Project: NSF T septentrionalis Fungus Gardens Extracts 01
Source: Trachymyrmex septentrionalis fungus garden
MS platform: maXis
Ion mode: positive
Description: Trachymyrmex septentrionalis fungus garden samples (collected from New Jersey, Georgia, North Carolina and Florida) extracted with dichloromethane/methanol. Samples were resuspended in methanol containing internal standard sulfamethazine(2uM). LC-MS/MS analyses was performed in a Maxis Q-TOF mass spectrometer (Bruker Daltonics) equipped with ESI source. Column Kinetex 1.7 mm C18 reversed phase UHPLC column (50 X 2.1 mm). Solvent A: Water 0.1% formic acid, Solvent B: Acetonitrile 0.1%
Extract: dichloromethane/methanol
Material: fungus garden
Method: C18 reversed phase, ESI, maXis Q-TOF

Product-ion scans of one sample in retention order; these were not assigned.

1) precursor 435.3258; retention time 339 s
175.1255 [24], 185.1365 [28], 187.1446 [22]
201.0405 [23], 201.1632 [24], 203.1071 [27]
204.1892 [23], 213.1591 [22], 214.1707 [34]
215.1380 [20], 222.1177 [27], 223.1477 [20]
225.1615 [48], 227.1426 [22], 231.1408 [24]
239.1767 [20], 245.1480 [23], 263.1960 [21]
265.1977 [42], 267.2088 [28], 279.2117 [36]
283.2408 [29], 284.2458 [22], 296.1899 [21]
298.1817 [23], 298.2120 [30], 323.2054 [28]
324.2162 [20], 347.2666 [21], 356.0373 [21]
373.2192 [21], 389.3185 [39], 390.4058 [22]
402.1481 [24], 433.3291 [29], 435.3206 [100]

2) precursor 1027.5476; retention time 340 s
199.1110 [6], 207.1792 [6], 213.1622 [5]
245.1545 [23], 246.1581 [5], 253.1571 [5]
263.1638 [13], 265.1960 [6], 347.2227 [6]
365.2395 [6], 393.2814 [6], 403.2993 [21]
404.3039 [7], 405.3107 [15], 406.3164 [5]
415.2956 [21], 416.3013 [13], 421.3106 [39]
422.3095 [16], 423.3230 [11], 424.3278 [6]
433.3090 [61], 434.3127 [20], 439.3189 [29]
440.3277 [5], 451.3209 [100], 452.3236 [20]
469.3305 [35], 470.3309 [10], 487.3380 [8]
523.3811 [8], 551.3707 [7], 553.3871 [34]
554.3974 [11], 571.3968 [40], 572.3967 [14]

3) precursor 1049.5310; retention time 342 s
185.1194 [4], 201.1287 [3], 229.1584 [2]
271.1635 [3], 295.2464 [3], 321.0826 [6]
322.1283 [3], 362.0787 [4], 405.3185 [3]
406.3392 [4], 407.3301 [6], 414.0120 [3]
421.3108 [3], 423.3295 [3], 424.2656 [3]
437.8151 [3], 453.3328 [4], 493.0951 [4]
497.1772 [3], 526.3428 [3], 532.2163 [3]
547.2596 [3], 559.2899 [3], 561.2409 [2]
565.3195 [3], 600.4215 [3], 615.1895 [3]
671.3998 [2], 676.2994 [3], 710.4305 [3]
711.4387 [4], 781.2915 [3], 921.9982 [5]
1047.5098 [5], 1048.0109 [4], 1049.5325 [100]

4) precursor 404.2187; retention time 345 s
175.0138 [34], 197.0948 [5], 197.1293 [4]
199.0356 [6], 202.0992 [6], 209.0384 [4]
217.0355 [6], 225.1428 [5], 227.0444 [4]
230.1349 [4], 231.0739 [5], 234.9478 [4]
237.1642 [5], 245.1544 [6], 265.1258 [5]
275.0691 [19], 275.1860 [4], 283.1127 [3]
293.2078 [5], 293.6838 [5], 301.1189 [4]
303.0345 [4], 311.2191 [5], 321.1768 [4]
331.1305 [100], 332.1292 [18], 333.1390 [9]
344.1704 [4], 346.9556 [4], 348.2455 [5]
350.3199 [4], 358.8628 [4], 369.1711 [6]
387.0814 [3], 388.1882 [4], 388.2229 [4]

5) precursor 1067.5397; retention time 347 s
183.1180 [12], 197.1297 [22], 219.0474 [51]
221.1844 [12], 223.1499 [15], 245.1521 [50]
261.1440 [14], 346.2093 [17], 347.2222 [17]
393.2772 [13], 393.3185 [12], 395.3233 [20]
403.2921 [34], 405.3150 [23], 406.3188 [14]
408.3484 [12], 415.3062 [25], 416.2983 [21]
421.3065 [74], 422.3083 [26], 423.3239 [19]
433.3110 [69], 439.3238 [41], 451.3168 [100]
452.3175 [17], 469.3296 [68], 470.3330 [32]
487.3288 [13], 521.3565 [14], 529.3425 [18]
553.3887 [42], 554.3839 [15], 555.3087 [13]
555.3951 [12], 571.4005 [15], 635.4193 [13]

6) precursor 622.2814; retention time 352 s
205.1300 [15], 217.1092 [11], 221.9859 [10]
227.1481 [13], 240.1738 [14], 241.1767 [12]
245.1513 [9], 300.1891 [11], 320.0434 [9]
321.0454 [14], 351.1477 [11], 378.2177 [16]
423.0924 [10], 439.2389 [15], 439.3197 [11]
442.2194 [17], 451.2258 [11], 457.2259 [10]
476.0125 [12], 480.2677 [16], 487.3379 [10]
502.2382 [28], 508.3129 [10], 531.1580 [9]
535.3836 [9], 540.0000 [11], 541.3310 [9]
562.2671 [84], 563.2635 [45], 564.2638 [10]
579.2430 [16], 580.2020 [9], 584.2894 [9]
593.2214 [10], 605.2787 [12], 622.2775 [100]

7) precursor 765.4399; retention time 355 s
171.1191 [30], 187.1123 [21], 189.1286 [19]
203.1412 [20], 205.1539 [28], 217.1628 [21]
218.1596 [25], 227.1053 [23], 231.1406 [49]
233.1274 [23], 249.1551 [25], 281.0989 [20]
293.1384 [20], 296.2508 [20], 313.1762 [23]
342.2196 [22], 357.2397 [19], 375.2675 [19]
391.2912 [28], 397.2851 [25], 403.2953 [31]
415.2889 [29], 421.3160 [85], 423.3216 [55]
425.3345 [20], 429.2029 [19], 433.3121 [80]
434.3044 [20], 435.3143 [20], 439.3128 [21]
451.3128 [100], 452.3163 [37], 467.4930 [20]
615.3508 [70], 627.3555 [28], 694.9175 [20]

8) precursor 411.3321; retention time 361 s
193.1219 [13], 198.1360 [5], 213.1649 [13]
227.1039 [13], 229.0467 [16], 261.1826 [19]
264.0691 [13], 278.2046 [10], 284.9116 [13]
309.1397 [13], 325.2086 [16], 332.1897 [10]
340.2298 [10], 340.2536 [13], 346.2228 [13]
347.1440 [16], 352.2825 [76], 359.1006 [7]
369.1967 [13], 379.1079 [12], 380.2998 [11]
390.2925 [9], 395.3096 [12], 409.0493 [10]
409.2109 [15], 409.2631 [14], 409.2993 [12]
411.3268 [100]

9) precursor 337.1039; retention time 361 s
173.1514 [53], 189.1254 [68], 193.1034 [91]
193.1222 [79], 201.1681 [50], 211.1476 [79]
215.1504 [79], 222.1609 [54], 229.1587 [100]
230.1585 [54], 231.1354 [53], 233.1166 [44]
241.1536 [50], 253.1068 [74], 255.1377 [52]
256.1667 [79], 257.1607 [56], 267.0844 [61]
327.0533 [69]

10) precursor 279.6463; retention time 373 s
181.0233 [27], 184.0706 [39], 200.2030 [41]
203.1289 [17], 206.1649 [14], 210.0871 [12]
221.0846 [11], 228.9741 [9], 239.2267 [10]
240.0991 [100], 241.2562 [10], 243.1066 [13]
244.0251 [13], 245.2257 [12], 258.0526 [10]
259.1599 [16], 277.0876 [11], 277.1796 [11]

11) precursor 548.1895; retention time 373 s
192.1057 [12], 257.0973 [15], 265.1053 [11]
270.1220 [14], 274.0864 [25], 281.1809 [15]
291.1564 [13], 337.2061 [19], 347.2180 [14]
354.1895 [12], 391.2445 [15], 397.1712 [14]
413.1742 [19], 429.2509 [12], 431.2104 [24]
437.1552 [100], 438.1677 [22], 439.3128 [19]
441.1941 [11], 445.1229 [14], 445.2098 [12]
449.3007 [17], 450.2572 [12], 452.1251 [11]
455.1740 [21], 469.2867 [15], 473.2020 [12]
480.2916 [12], 483.3038 [11], 495.3440 [13]
499.2106 [15], 502.1085 [15], 510.3058 [13]
528.3337 [15], 532.2439 [11], 546.3505 [23]

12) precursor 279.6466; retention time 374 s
181.0216 [56], 184.0814 [79], 186.0327 [18]
186.0712 [13], 191.1044 [15], 196.0628 [17]
203.0978 [20], 208.0049 [18], 213.0412 [22]
216.1882 [18], 218.1999 [19], 219.0969 [20]
221.1484 [23], 224.1020 [40], 225.0753 [21]
225.1620 [21], 228.9758 [29], 231.1102 [29]
236.9815 [13], 240.0296 [16], 240.0978 [100]
241.0995 [44], 244.0194 [17], 245.1028 [17]
245.2197 [15], 246.9893 [28], 250.1186 [24]
256.1407 [16], 258.0475 [15], 258.1279 [27]
259.0430 [18], 260.9332 [15], 263.1368 [18]
270.1108 [18]

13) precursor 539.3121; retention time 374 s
173.1328 [5], 177.1684 [6], 185.0729 [7]
207.0944 [5], 213.1127 [6], 220.1068 [9]
240.1007 [13], 258.0504 [5], 267.1265 [8]
283.2050 [6], 289.2233 [5], 301.1428 [5]
329.1679 [5], 333.2468 [6], 337.2714 [92]
338.2828 [11], 343.2255 [7], 359.2475 [10]
360.2539 [7], 368.4544 [10], 385.1666 [5]
391.3431 [6], 395.1737 [5], 423.2433 [8]
451.2058 [6], 456.2095 [6], 463.1527 [5]
481.3172 [5], 483.2461 [100], 484.2591 [14]
487.3766 [5], 495.3456 [5], 497.3154 [5]
502.2590 [5], 509.3087 [11], 537.4453 [5]

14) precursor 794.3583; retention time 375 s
183.0959 [7], 184.0732 [6], 233.1293 [7]
244.1082 [9], 257.1451 [7], 292.2054 [15]
293.2100 [8], 301.2111 [7], 306.1549 [8]
352.2235 [18], 353.2243 [6], 354.2297 [7]
357.2040 [13], 409.0496 [6], 415.1956 [7]
423.0792 [7], 465.7010 [6], 469.3367 [8]
475.2840 [7], 481.3265 [10], 486.3257 [6]
497.3560 [7], 512.2866 [6], 542.7737 [6]
558.7786 [9], 575.3271 [8], 637.3438 [6]
648.6826 [7], 674.3356 [11], 675.3185 [10]
676.6896 [7], 690.4060 [6], 734.3322 [38]
735.3378 [27], 759.4114 [8], 794.3598 [100]

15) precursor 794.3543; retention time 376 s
184.0734 [20], 189.0850 [11], 207.1675 [10]
213.1669 [9], 259.1384 [9], 292.2060 [21]
301.1779 [12], 303.1662 [9], 323.2502 [9]
333.0640 [9], 349.1994 [9], 381.1655 [15]
421.9250 [10], 425.3492 [11], 429.0335 [10]
439.2840 [10], 443.2671 [12], 451.1260 [10]
462.7602 [16], 468.1897 [11], 483.2995 [9]
503.1569 [11], 542.3489 [9], 543.0770 [10]
577.5037 [9], 584.1505 [11], 614.2841 [11]
642.2617 [11], 652.0439 [10], 656.2204 [11]
657.0358 [10], 734.3336 [60], 735.3372 [22]
765.3337 [10], 792.4648 [13], 794.3588 [100]

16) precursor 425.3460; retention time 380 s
171.1206 [25], 175.1208 [34], 181.0308 [31]
187.1477 [25], 208.0858 [33], 215.1832 [30]
217.1931 [27], 228.1538 [33], 228.1754 [25]
231.1069 [21], 231.8956 [28], 235.1419 [28]
239.1413 [34], 249.0161 [26], 250.9979 [29]
257.2368 [24], 267.1672 [28], 269.2195 [33]
273.1913 [33], 280.0774 [21], 280.2616 [20]
295.1619 [31], 295.2375 [36], 303.2293 [24]
319.3121 [32], 322.3133 [27], 325.2509 [22]
326.9924 [21], 365.3069 [32], 366.3010 [100]
371.1606 [26], 382.3196 [19], 389.1745 [33]
395.2162 [28], 395.2398 [23], 407.1545 [33]

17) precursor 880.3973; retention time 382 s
236.1556 [6], 249.1759 [10], 264.1587 [8]
311.2035 [6], 311.2336 [6], 319.2164 [6]
324.1222 [6], 326.1040 [8], 364.1778 [6]
368.1709 [6], 373.8251 [8], 378.2367 [7]
381.1318 [6], 385.2237 [6], 391.1948 [9]
422.2659 [6], 441.1945 [6], 455.1996 [6]
459.2308 [6], 462.2518 [8], 468.2334 [8]
487.2149 [7], 505.7408 [6], 526.2878 [6]
575.4932 [6], 578.5207 [6], 585.6483 [6]
618.1426 [6], 727.9557 [8], 737.0703 [6]
760.3826 [6], 777.0254 [6], 778.4729 [7]
820.3774 [36], 821.3905 [19], 880.3963 [100]

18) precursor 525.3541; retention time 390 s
191.0657 [6], 221.1040 [5], 231.1662 [5]
242.1010 [5], 261.1526 [7], 266.1590 [5]
266.2138 [6], 304.9984 [7], 319.1646 [6]
364.9101 [5], 377.1444 [5], 392.1732 [6]
404.1071 [5], 409.1946 [6], 416.2740 [5]
425.2963 [5], 433.2203 [7], 449.2993 [6]
449.3474 [13], 450.3065 [5], 467.2022 [6]
468.2684 [4], 477.6516 [8], 485.3152 [9]
488.2563 [6], 491.1456 [6], 493.2411 [4]
493.3234 [7], 494.3236 [9], 495.2269 [4]
495.3298 [5], 509.2220 [6], 509.2977 [7]
510.2766 [6], 511.3418 [7], 525.3521 [100]

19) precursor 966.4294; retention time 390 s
221.1053 [8], 241.1494 [7], 257.1075 [8]
263.1885 [10], 329.2218 [8], 377.2071 [7]
379.2090 [9], 405.2515 [9], 450.1888 [8]
464.2826 [7], 471.3585 [13], 481.3253 [13]
489.3187 [8], 493.3278 [10], 494.3325 [16]
495.3432 [7], 497.3645 [13], 509.3208 [18]
515.2335 [7], 519.6509 [8], 543.3228 [8]
549.2485 [8], 589.3077 [8], 617.1846 [7]
626.4711 [7], 634.7676 [9], 690.1661 [7]
737.4368 [8], 846.4005 [14], 847.4368 [7]
906.4042 [38], 906.4615 [9], 907.4069 [34]
908.3979 [8], 947.4939 [7], 966.4299 [100]

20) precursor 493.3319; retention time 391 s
183.1137 [12], 184.0732 [100], 187.1613 [8]
198.1382 [13], 213.0764 [13], 221.0931 [10]
231.0037 [12], 232.1372 [11], 237.0414 [9]
241.1549 [9], 243.0201 [11], 247.1284 [9]
249.0748 [12], 254.0819 [10], 258.1054 [18]
261.1251 [12], 271.1727 [16], 275.1674 [9]
277.1029 [13], 285.1447 [13], 289.9493 [14]
313.1075 [10], 313.2698 [21], 319.0977 [10]
321.2496 [8], 326.1556 [8], 343.2050 [13]
344.2766 [8], 381.2318 [13], 387.3255 [11]
400.2959 [8], 405.2060 [9], 440.3214 [8]
457.3304 [8], 491.3166 [20], 493.3251 [37]

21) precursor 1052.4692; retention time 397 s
271.1715 [5], 307.0655 [10], 315.2270 [6]
363.2087 [6], 392.2338 [5], 394.2565 [6]
406.2615 [7], 415.1536 [6], 417.4257 [7]
431.2943 [5], 496.2683 [6], 514.0490 [5]
526.3524 [5], 529.2067 [5], 531.3838 [7]
541.3092 [6], 543.2177 [7], 543.3018 [9]
550.3018 [5], 551.3107 [6], 585.3292 [7]
611.3405 [6], 619.7899 [7], 651.4289 [7]
668.3388 [6], 739.3508 [5], 759.3267 [6]
773.4690 [7], 921.9715 [6], 922.0194 [8]
950.5606 [5], 992.4513 [17], 992.5167 [10]
1011.5653 [5], 1012.0327 [7], 1052.4670 [100]

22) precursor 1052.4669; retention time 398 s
245.1130 [14], 247.1686 [9], 267.1790 [8]
316.1759 [8], 317.2048 [10], 370.2540 [8]
403.2940 [10], 417.2614 [9], 418.2445 [8]
482.2473 [13], 496.6527 [8], 502.3690 [11]
509.2946 [8], 524.3043 [8], 536.3105 [9]
545.3132 [12], 546.3275 [8], 547.2961 [10]
552.3649 [10], 563.2515 [10], 568.3617 [10]
573.2096 [9], 584.0742 [8], 627.3730 [9]
649.2786 [8], 702.3340 [19], 741.9462 [9]
875.4923 [8], 880.2441 [8], 886.5916 [8]
932.4252 [8], 980.6600 [8], 993.4646 [18]
999.6165 [8], 1049.5947 [8], 1052.4642 [100]

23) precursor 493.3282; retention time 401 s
184.0728 [1], 187.1191 [1], 189.1271 [1]
190.1668 [1], 191.1392 [1], 197.0554 [1]
205.1631 [2], 215.1779 [2], 217.1535 [1]
217.1946 [1], 224.1503 [1], 233.2004 [1]
250.2219 [1], 253.2000 [1], 258.1552 [2]
269.1003 [1], 283.2339 [1], 284.2441 [1]
303.2549 [1], 325.2808 [1], 328.2451 [1]
339.2166 [1], 340.1838 [1], 343.7936 [1]
347.2568 [1], 364.2983 [1], 393.2935 [1]
394.2462 [1], 404.2778 [1], 433.3042 [1]
455.3410 [1], 457.3373 [1], 471.3696 [2]
476.3489 [1], 484.2515 [2], 493.3282 [100]

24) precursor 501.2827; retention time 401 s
173.0971 [19], 189.1708 [14], 201.1663 [14]
203.1448 [15], 219.1349 [22], 227.1828 [20]
271.2128 [19], 291.1340 [14], 298.1518 [17]
299.1387 [17], 299.2664 [20], 305.2083 [100]
306.2108 [14], 311.2112 [18], 321.1612 [16]
333.2075 [17], 333.2356 [16], 337.1488 [16]
337.2347 [19], 338.2359 [34], 357.2847 [18]
361.2479 [14], 395.2513 [19], 407.3276 [20]
419.2302 [21], 437.2158 [20], 453.3293 [16]
469.2571 [81], 470.2488 [19], 471.3465 [65]
472.3474 [45], 475.2540 [14], 494.2890 [20]
497.2819 [16], 499.3515 [14], 501.2821 [74]

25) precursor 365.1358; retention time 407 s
99.0915 [8], 200.1514 [6], 203.1028 [14]
211.0607 [6], 249.0834 [5], 249.9974 [7]
268.0841 [12], 279.1903 [6], 290.9136 [11]
307.2454 [8], 328.2346 [9], 346.2194 [14]
363.2632 [8], 365.1370 [100]

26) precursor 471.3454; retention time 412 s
175.1468 [41], 177.1609 [56], 187.1484 [48]
189.1647 [80], 191.1789 [42], 193.1204 [23]
201.1652 [43], 203.1489 [29], 205.1589 [76]
206.1640 [32], 213.1627 [56], 215.1787 [53]
217.1581 [49], 221.1493 [37], 231.1805 [28]
235.1725 [85], 255.2095 [28], 271.2097 [24]
275.2079 [24], 279.2108 [33], 299.1968 [27]
307.2319 [28], 331.2314 [24], 337.2856 [24]
357.2664 [25], 361.2957 [23], 379.2983 [45]
407.3226 [31], 409.3116 [26], 423.3302 [24]
425.3430 [73], 426.3473 [31], 427.3538 [80]
428.3545 [40], 435.2968 [27], 471.3403 [100]

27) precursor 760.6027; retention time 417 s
184.0722 [52], 229.1446 [8], 236.2119 [9]
239.2271 [7], 261.1393 [8], 281.2148 [9]
319.0888 [12], 365.1770 [7], 387.1841 [8]
394.1803 [7], 430.6952 [10], 431.2267 [7]
439.2781 [7], 447.9897 [7], 456.3119 [6]
459.1493 [7], 480.3612 [11], 481.3792 [6]
482.2398 [7], 498.3779 [62], 499.3898 [13]
500.3787 [15], 511.3017 [7], 523.4544 [6]
575.5001 [50], 576.5037 [15], 586.2608 [8]
629.3978 [6], 641.6757 [6], 671.2923 [7]
671.5157 [14], 726.8126 [7], 742.2051 [10]
757.5775 [12], 758.5876 [27], 760.6069 [100]

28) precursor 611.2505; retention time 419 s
253.1952 [16], 272.1771 [20], 273.1905 [18]
331.2152 [15], 345.8076 [16], 359.2667 [16]
395.0561 [17], 479.2083 [26], 491.2337 [24]
509.3104 [16], 517.2181 [100], 518.2095 [16]
518.2520 [16], 523.1913 [15], 524.1919 [14]
533.2215 [22], 535.2499 [30], 536.2238 [18]
537.2545 [15], 549.2078 [15], 551.2327 [35]
552.2379 [16], 553.2394 [16], 565.2367 [15]
567.2571 [71], 568.2746 [17], 569.2701 [32]
578.2176 [23], 579.2192 [47], 580.2238 [41]
593.2485 [37], 605.3742 [16], 609.2263 [24]
609.2682 [44], 609.5815 [15], 611.2538 [75]

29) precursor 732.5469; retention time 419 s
191.0966 [24], 221.1355 [45], 231.1310 [24]
245.0529 [31], 245.1451 [22], 261.1768 [25]
273.1216 [29], 281.1827 [20], 338.2700 [22]
360.6948 [32], 393.2704 [20], 396.0677 [28]
437.3433 [24], 446.2117 [20], 447.7190 [21]
456.3604 [26], 464.1903 [22], 465.3385 [26]
470.3450 [37], 472.3616 [49], 473.2052 [20]
474.3761 [100], 480.3622 [51], 498.3712 [25]
509.8511 [30], 539.7690 [28], 542.2090 [23]
543.3060 [22], 561.2003 [22], 569.3876 [20]
607.3405 [22], 623.1855 [32], 645.2767 [22]
679.3780 [25], 698.4380 [21], 703.2557 [23]

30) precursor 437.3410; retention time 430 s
175.1467 [23], 183.1160 [17], 185.1367 [25]
189.1666 [57], 196.1267 [17], 201.1613 [100]
203.1064 [14], 203.1771 [57], 213.1639 [45]
215.1461 [14], 215.1764 [44], 226.1652 [23]
230.1993 [25], 240.1848 [21], 241.1951 [67]
242.2000 [14], 243.2100 [20], 245.1520 [26]
246.1625 [14], 247.1650 [20], 253.1985 [31]
254.1950 [21], 255.2082 [44], 259.1994 [23]
267.2100 [17], 285.1826 [29], 287.1991 [26]
295.2455 [48], 299.2016 [26], 301.2188 [16]
313.2117 [25], 335.2696 [43], 353.2469 [49]
367.2618 [20], 391.3388 [86], 437.3379 [85]
